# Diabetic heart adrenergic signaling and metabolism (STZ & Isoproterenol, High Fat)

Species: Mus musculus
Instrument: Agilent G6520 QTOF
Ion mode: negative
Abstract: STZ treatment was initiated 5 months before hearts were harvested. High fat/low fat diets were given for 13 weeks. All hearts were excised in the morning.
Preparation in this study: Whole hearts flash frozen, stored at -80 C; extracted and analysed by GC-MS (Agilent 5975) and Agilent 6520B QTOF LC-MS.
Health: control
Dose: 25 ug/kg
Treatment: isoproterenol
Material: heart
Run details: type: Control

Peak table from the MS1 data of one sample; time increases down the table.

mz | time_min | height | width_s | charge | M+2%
1081.650 | 2.45 | 2.2e3 | 7 | 1 | 64
267.184 | 2.45 | 1.8e3 | 6 | - | -
957.565 | 2.45 | 1.6e3 | 6 | - | -
954.545 | 2.45 | 1.6e3 | 6 | 1 | -
1105.693 | 2.45 | 1.6e3 | 5 | 1 | -
970.576 | 2.45 | 1.5e3 | 5 | - | -
974.606 | 2.45 | 1.4e3 | 6 | - | -
478.281 | 2.45 | 1.4e3 | 6 | - | -
334.038 | 2.45 | 1.3e3 | 11 | - | -
636.325 | 2.45 | 1.2e3 | 9 | - | -
972.589 | 2.45 | 1.0e3 | 5 | - | -
546.290 | 2.45 | 9.4e2 | 10 | - | -
241.169 | 2.47 | 3.7e3 | 6 | - | -
431.198 | 2.47 | 3.6e3 | 8 | - | -
479.278 | 2.47 | 3.4e3 | 8 | - | -
243.182 | 2.47 | 3.1e3 | 7 | - | -
296.067 | 2.47 | 3.0e3 | 8 | - | -
124.993 | 2.47 | 2.0e3 | 7 | - | -
239.152 | 2.47 | 1.9e3 | 8 | - | -
614.288 | 2.47 | 1.8e3 | 8 | - | -
597.365 | 2.47 | 1.7e3 | 7 | - | -
444.275 | 2.47 | 1.0e3 | 5 | - | -
634.350 | 2.47 | 1.0e3 | 4 | - | -
493.288 | 2.47 | 9.7e2 | 9 | - | -
78.953 | 2.47 | 9.2e2 | 7 | - | -
455.194 | 2.47 | 9.0e2 | 9 | - | -
618.316 | 2.49 | 3.1e3 | 7 | - | -
332.042 | 2.49 | 3.0e3 | 12 | - | -
610.379 | 2.49 | 2.9e3 | 6 | 1 | -
467.173 | 2.49 | 2.4e3 | 8 | - | -
493.187 | 2.49 | 2.1e3 | 10 | - | -
451.260 | 2.49 | 1.6e3 | 8 | - | -
202.096 | 2.49 | 1.2e3 | 8 | - | -
517.205 | 2.49 | 1.1e3 | 9 | - | -
445.216 | 2.49 | 1.1e3 | 5 | - | -
485.241 | 2.49 | 1.0e3 | 7 | - | -
545.293 | 2.49 | 9.3e2 | 9 | - | -
588.324 | 2.49 | 8.2e2 | 7 | - | -
277.045 | 2.50 | 3.9e3 | 26 | - | -
215.152 | 2.50 | 2.8e3 | 7 | - | -
143.098 | 2.50 | 1.8e3 | 7 | - | -
521.217 | 2.50 | 1.4e3 | 5 | - | -
588.237 | 2.52 | 2.2e3 | 7 | - | -
213.129 | 2.52 | 2.0e3 | 8 | - | -
391.268 | 2.52 | 1.0e3 | 8 | - | -
880.525 | 2.52 | 9.1e2 | 15 | - | -
794.918 | 2.53 | 1.2e3 | 15 | - | -
844.914 | 2.53 | 1.2e3 | 12 | - | -
581.933 | 2.53 | 9.8e2 | 18 | - | -
833.477 | 2.55 | 1.2e3 | 28 | - | -
894.912 | 2.55 | 9.4e2 | 8 | - | -
744.923 | 2.55 | 8.5e2 | 19 | - | -
263.030 | 2.57 | 2.6e3 | 13 | - | -
187.122 | 2.57 | 2.1e3 | 9 | - | -
227.052 | 2.57 | 1.2e3 | 6 | - | -
172.947 | 2.58 | 2.2e3 | 67 | - | -
154.937 | 2.58 | 1.6e3 | 59 | - | -
115.068 | 2.58 | 1.1e3 | 11 | - | -
136.882 | 2.60 | 1.3e3 | 20 | - | -
837.512 | 2.60 | 8.6e2 | 11 | - | -
825.478 | 2.62 | 1.3e3 | 13 | - | -
258.906 | 2.62 | 1.1e3 | 26 | - | -
116.955 | 2.62 | 1.0e3 | 37 | - | -
227.054 | 2.62 | 1.0e3 | 12 | - | -
289.048 | 2.63 | 1.3e3 | 29 | - | -
430.955 | 2.63 | 1.1e3 | 10 | - | -
269.041 | 2.63 | 9.5e2 | 7 | - | -
288.055 | 2.65 | 9.5e2 | 10 | - | -
636.185 | 2.65 | 8.9e2 | 47 | - | -
380.957 | 2.67 | 9.4e2 | 17 | - | -
391.263 | 2.67 | 8.5e2 | 8 | - | -
265.027 | 2.68 | 1.1e3 | 22 | - | -
835.481 | 2.68 | 9.2e2 | 24 | - | -
820.551 | 2.68 | 8.3e2 | 15 | - | -
716.492 | 2.68 | 8.1e2 | 15 | - | -
112.043 | 2.70 | 2.5e3 | 25 | - | -
832.473 | 2.70 | 2.2e3 | 23 | - | -
826.469 | 2.72 | 1.3e3 | 20 | 1 | -
824.488 | 2.73 | 2.2e3 | 19 | - | -
159.092 | 2.73 | 1.1e3 | 17 | - | -
248.959 | 2.73 | 1.1e3 | 22 | - | -
849.562 | 2.73 | 9.3e2 | 23 | - | -
807.572 | 2.73 | 8.0e2 | 10 | - | -
288.056 | 2.75 | 1.5e3 | 29 | - | -
856.503 | 2.75 | 9.1e2 | 32 | - | -
600.205 | 2.77 | 1.2e3 | 4 | - | -
301.005 | 2.77 | 1.0e3 | 12 | - | -
324.032 | 2.78 | 2.1e3 | 31 | - | -
465.112 | 2.78 | 9.3e2 | 15 | - | -
269.041 | 2.80 | 1.2e3 | 8 | - | -
646.582 | 2.80 | 9.8e2 | 23 | - | -
889.512 | 2.80 | 9.5e2 | 17 | - | -
825.496 | 2.80 | 9.5e2 | 19 | - | -
518.123 | 2.80 | 8.9e2 | 23 | - | -
267.078 | 2.82 | 1.3e3 | 33 | - | -
120.030 | 2.82 | 1.1e3 | 53 | - | -
858.495 | 2.82 | 1.0e3 | 22 | - | -
796.518 | 2.82 | 8.2e2 | 29 | - | -
862.487 | 2.83 | 2.7e3 | 13 | 1 | -
886.522 | 2.85 | 2.5e3 | 20 | 1 | -
110.017 | 2.85 | 1.7e3 | 26 | - | -
107.028 | 2.85 | 1.2e3 | 33 | - | -
600.197 | 2.87 | 2.2e3 | 16 | 1 | -
640.169 | 2.87 | 1.8e3 | 13 | 1 | 84
271.085 | 2.87 | 1.1e3 | 20 | - | -
641.533 | 2.87 | 8.9e2 | 12 | - | -
1071.505 | 2.88 | 4.1e3 | 8 | 1 | 28
598.185 | 2.88 | 3.1e3 | 12 | - | -
528.281 | 2.88 | 2.8e3 | 12 | 1 | -
135.040 | 2.90 | 2.9e3 | 29 | - | -
1025.524 | 2.90 | 2.8e3 | 9 | 1 | -
560.217 | 2.90 | 2.5e3 | 15 | 1 | 21
578.224 | 2.90 | 2.1e3 | 10 | - | -
329.232 | 2.90 | 1.6e3 | 9 | - | -
606.254 | 2.90 | 1.5e3 | 10 | - | -
503.270 | 2.90 | 1.4e3 | 17 | - | -
214.036 | 2.90 | 1.3e3 | 14 | - | -
863.500 | 2.90 | 1.3e3 | 6 | - | -
604.201 | 2.90 | 1.1e3 | 8 | - | -
968.460 | 2.90 | 9.6e2 | 5 | 1 | -
987.543 | 2.90 | 8.1e2 | 6 | - | -
656.141 | 2.90 | 8.0e2 | 12 | - | -
303.216 | 2.92 | 3.0e3 | 13 | 1 | -
599.205 | 2.92 | 2.7e3 | 66 | - | -
578.230 | 2.92 | 1.9e3 | 15 | - | -
200.044 | 2.92 | 1.2e3 | 26 | - | -
1047.522 | 2.92 | 8.0e2 | 11 | 1 | -
196.026 | 2.93 | 2.9e3 | 17 | - | -
558.214 | 2.93 | 2.4e3 | 15 | - | -
522.241 | 2.93 | 2.3e3 | 15 | 1 | -
479.162 | 2.93 | 2.2e3 | 10 | - | -
250.131 | 2.93 | 1.9e3 | 6 | - | -
134.141 | 2.93 | 8.7e2 | 29 | - | -
499.242 | 2.93 | 8.1e2 | 6 | - | -
939.525 | 2.93 | 8.0e2 | 7 | - | -
351.205 | 2.95 | 1.7e3 | 8 | - | -
1003.538 | 2.95 | 1.6e3 | 9 | 1 | -
554.314 | 2.95 | 1.5e3 | 18 | - | -
1001.528 | 2.95 | 1.4e3 | 9 | 1 | -
520.235 | 2.95 | 1.1e3 | 11 | 1 | -
576.192 | 2.95 | 8.9e2 | 7 | - | -
912.499 | 2.97 | 1.9e3 | 13 | - | -
300.183 | 2.97 | 1.5e3 | 7 | - | -
504.286 | 2.97 | 1.4e3 | 13 | - | -
298.170 | 2.97 | 9.0e2 | 10 | - | -
321.194 | 2.98 | 4.0e3 | 7 | - | -
381.217 | 2.98 | 3.0e3 | 9 | 1 | -
303.053 | 2.98 | 2.7e3 | 33 | - | -
1005.555 | 2.98 | 2.5e3 | 10 | 1 | -
498.239 | 2.98 | 2.2e3 | 13 | - | -
241.059 | 2.98 | 2.1e3 | 13 | - | -
936.537 | 2.98 | 2.0e3 | 20 | 1 | 67
395.234 | 2.98 | 1.8e3 | 9 | 1 | -
977.524 | 2.98 | 1.4e3 | 9 | 1 | -
298.166 | 2.98 | 1.1e3 | 10 | - | -
959.558 | 2.98 | 8.2e2 | 10 | - | -
735.489 | 2.98 | 8.0e2 | 23 | - | -
307.179 | 3.00 | 3.5e3 | 9 | 1 | -
337.187 | 3.00 | 3.4e3 | 8 | 1 | -
534.215 | 3.00 | 2.2e3 | 12 | 1 | -
168.978 | 3.00 | 2.1e3 | 9 | - | -
256.222 | 3.00 | 1.7e3 | 39 | - | -
483.287 | 3.00 | 1.3e3 | 13 | - | -
218.974 | 3.00 | 1.0e3 | 7 | - | -
469.262 | 3.00 | 1.0e3 | 7 | - | -
177.155 | 3.00 | 9.6e2 | 11 | - | -
981.549 | 3.00 | 9.2e2 | 13 | - | -
979.541 | 3.00 | 8.5e2 | 9 | - | -
140.005 | 3.00 | 8.5e2 | 15 | - | -
506.302 | 3.02 | 2.0e3 | 14 | - | -
425.237 | 3.02 | 1.8e3 | 6 | - | -
494.220 | 3.02 | 1.4e3 | 15 | - | -
439.257 | 3.02 | 1.1e3 | 9 | - | -
759.529 | 3.02 | 1.0e3 | 20 | - | -
536.225 | 3.03 | 3.0e3 | 14 | 1 | -
512.210 | 3.03 | 1.7e3 | 16 | - | -
813.502 | 3.03 | 1.0e3 | 26 | - | -
744.510 | 3.03 | 9.5e2 | 15 | - | -
323.174 | 3.05 | 2.7e3 | 8 | 1 | -
450.257 | 3.05 | 2.2e3 | 10 | - | -
411.223 | 3.05 | 1.2e3 | 8 | - | -
530.280 | 3.05 | 1.1e3 | 34 | - | -
933.562 | 3.05 | 8.6e2 | 6 | 1 | -
510.213 | 3.07 | 3.6e3 | 14 | - | -
540.245 | 3.07 | 2.7e3 | 14 | 1 | -
253.078 | 3.07 | 2.7e3 | 43 | - | -
367.206 | 3.07 | 2.4e3 | 9 | 1 | -
474.240 | 3.07 | 2.1e3 | 9 | 1 | -
494.300 | 3.07 | 2.0e3 | 16 | - | -
271.080 | 3.07 | 1.3e3 | 10 | - | -
377.217 | 3.07 | 1.3e3 | 5 | - | -
233.060 | 3.07 | 9.9e2 | 17 | - | -
554.224 | 3.07 | 9.7e2 | 7 | - | -
455.253 | 3.07 | 9.7e2 | 12 | - | -
912.514 | 3.08 | 2.6e3 | 7 | - | -
285.091 | 3.08 | 2.3e3 | 6 | - | -
539.246 | 3.08 | 1.6e3 | 15 | - | -
441.231 | 3.08 | 1.6e3 | 9 | - | -
438.269 | 3.08 | 1.6e3 | 19 | - | -
454.117 | 3.08 | 1.0e3 | 16 | - | -
